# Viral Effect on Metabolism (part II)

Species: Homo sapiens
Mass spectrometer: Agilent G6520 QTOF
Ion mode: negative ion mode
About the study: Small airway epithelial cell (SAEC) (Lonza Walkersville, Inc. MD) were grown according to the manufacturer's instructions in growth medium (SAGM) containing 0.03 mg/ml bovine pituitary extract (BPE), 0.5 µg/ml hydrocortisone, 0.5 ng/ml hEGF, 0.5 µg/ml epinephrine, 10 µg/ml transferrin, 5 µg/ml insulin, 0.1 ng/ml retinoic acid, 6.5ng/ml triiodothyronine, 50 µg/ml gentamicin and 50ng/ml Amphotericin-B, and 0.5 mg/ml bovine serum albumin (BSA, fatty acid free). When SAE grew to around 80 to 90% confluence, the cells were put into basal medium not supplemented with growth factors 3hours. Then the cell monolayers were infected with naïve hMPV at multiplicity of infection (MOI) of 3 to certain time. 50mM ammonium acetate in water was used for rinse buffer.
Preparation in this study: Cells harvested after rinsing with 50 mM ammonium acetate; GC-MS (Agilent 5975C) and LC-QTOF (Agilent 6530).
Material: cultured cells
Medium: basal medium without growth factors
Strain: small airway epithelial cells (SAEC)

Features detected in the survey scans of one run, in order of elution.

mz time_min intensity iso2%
591.340 12.69 1.6e3 -
382.817 12.69 1.3e3 -
983.997 12.69 1.3e3 -
357.168 12.69 1.3e3 -
414.253 12.71 1.7e3 -
513.290 12.71 1.7e3 -
471.263 12.71 1.7e3 -
460.299 12.71 1.5e3 -
446.256 12.71 1.3e3 -
235.183 12.71 1.2e3 -
435.285 12.72 2.7e3 -
445.275 12.72 1.4e3 -
294.900 12.72 1.3e3 -
485.260 12.72 1.1e3 -
260.879 12.74 3.5e3 -
236.861 12.74 3.1e3 -
505.269 12.74 1.2e3 -
406.246 12.74 1.2e3 -
355.037 12.74 1.1e3 -
180.995 12.76 2.2e3 -
475.299 12.76 2.0e3 -
263.103 12.76 1.5e3 -
275.105 12.76 1.5e3 -
473.281 12.77 3.0e3 -
488.281 12.77 2.6e3 -
276.854 12.77 2.0e3 -
304.169 12.77 2.0e3 -
391.246 12.77 1.8e3 -
637.346 12.77 1.6e3 -
592.329 12.77 1.3e3 -
225.076 12.77 1.2e3 -
244.905 12.79 3.4e3 -
607.383 12.79 3.3e3 -
662.370 12.79 1.4e3 -
530.302 12.79 1.4e3 -
351.093 12.79 1.3e3 -
262.876 12.79 1.2e3 -
206.913 12.81 1.6e3 -
490.287 12.81 1.5e3 -
365.237 12.81 1.5e3 -
165.021 12.81 1.4e3 -
491.270 12.81 1.4e3 -
621.348 12.81 1.3e3 -
273.240 12.81 1.2e3 -
419.248 12.82 1.4e3 -
461.284 12.84 3.5e3 -
583.345 12.84 1.5e3 -
476.329 12.86 2.7e3 -
432.265 12.86 1.9e3 -
619.326 12.86 1.2e3 -
285.044 12.87 3.6e3 -
291.100 12.87 2.2e3 -
228.930 12.87 1.5e3 -
501.273 12.87 1.5e3 -
262.075 12.87 1.3e3 -
450.306 12.87 1.3e3 -
516.291 12.87 1.3e3 -
347.212 12.89 1.5e3 -
460.308 12.89 1.5e3 -
258.922 12.89 1.2e3 -
445.268 12.89 1.2e3 -
495.273 12.89 1.2e3 -
262.875 12.89 1.1e3 -
202.054 12.91 3.2e3 -
230.992 12.91 1.9e3 -
450.312 12.91 1.2e3 -
448.265 12.92 1.9e3 -
474.269 12.92 1.5e3 -
235.180 12.92 1.4e3 -
277.054 12.92 1.2e3 -
449.289 12.94 2.9e3 -
263.038 12.94 1.9e3 -
365.235 12.94 1.4e3 -
334.144 12.94 1.3e3 -
516.300 12.94 1.3e3 -
409.278 12.94 1.2e3 -
180.992 12.96 1.8e3 -
132.996 12.96 1.5e3 -
608.381 12.96 1.4e3 -
497.275 12.96 1.3e3 -
477.319 12.96 1.1e3 -
271.082 12.99 1.3e3 -
420.251 12.99 1.3e3 -
325.015 13.01 2.0e3 -
444.243 13.01 1.4e3 -
209.979 13.02 3.9e3 -
287.049 13.02 3.6e3 -
275.949 13.02 2.8e3 -
194.005 13.02 2.7e3 -
259.975 13.02 1.4e3 -
303.024 13.04 1.4e3 -
114.020 13.04 1.1e3 -
88.041 13.06 2.2e3 -
490.281 13.06 1.2e3 -
115.004 13.07 2.9e3 -
345.932 13.07 1.5e3 -
361.002 13.09 2.9e3 -
199.170 13.09 1.3e3 -
323.047 13.11 3.3e3 -
967.999 13.11 3.2e3 -
